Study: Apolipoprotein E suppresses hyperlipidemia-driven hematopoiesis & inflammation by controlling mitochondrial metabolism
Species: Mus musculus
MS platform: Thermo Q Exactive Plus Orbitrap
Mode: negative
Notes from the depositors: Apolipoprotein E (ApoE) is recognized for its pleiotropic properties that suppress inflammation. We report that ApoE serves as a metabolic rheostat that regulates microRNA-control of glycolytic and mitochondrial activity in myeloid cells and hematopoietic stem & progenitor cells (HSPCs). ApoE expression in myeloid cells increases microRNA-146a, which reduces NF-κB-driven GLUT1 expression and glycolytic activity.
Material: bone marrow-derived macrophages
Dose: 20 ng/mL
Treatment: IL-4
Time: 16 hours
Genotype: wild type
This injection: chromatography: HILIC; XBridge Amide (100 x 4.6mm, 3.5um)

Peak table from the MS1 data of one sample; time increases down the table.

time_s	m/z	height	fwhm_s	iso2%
584	593.023	1.8e5	11	-
586	223.009	1.2e6	150	-
586	744.069	1.1e6	13	-
586	305.009	1.0e6	147	-
586	223.011	9.7e5	150	-
586	682.039	7.7e5	15	-
586	222.672	5.5e5	39	-
586	304.466	5.4e5	31	-
586	305.047	5.0e5	111	-
586	846.042	4.4e5	18	-
586	386.993	4.3e5	24	-
586	386.230	3.9e5	39	-
586	499.059	3.1e5	11	-
586	63.962	2.8e5	11	-
586	219.042	2.5e5	7	-
586	141.048	1.9e5	11	-
586	378.957	1.7e5	26	-
588	368.064	9.8e5	10	-
588	196.029	4.8e5	8	-
588	140.674	4.7e5	75	-
588	826.073	3.8e5	13	-
588	141.367	3.4e5	34	-
588	532.069	3.3e5	8	-
588	140.981	3.3e5	73	-
588	130.051	3.2e5	15	-
588	141.051	3.1e5	15	-
588	390.046	3.1e5	15	-
588	811.560	2.9e5	11	-
588	110.008	2.2e5	8	-
588	142.197	2.2e5	33	-
588	300.014	1.8e5	7	-
588	75.009	1.7e5	24	-
588	432.028	1.4e5	7	-
589	218.011	1.0e6	8	-
589	450.067	4.8e5	8	-
589	786.093	4.6e5	13	-
589	158.989	4.0e5	33	-
589	345.016	1.8e5	26	-
589	212.055	1.7e5	7	-
589	723.531	1.5e5	13	-
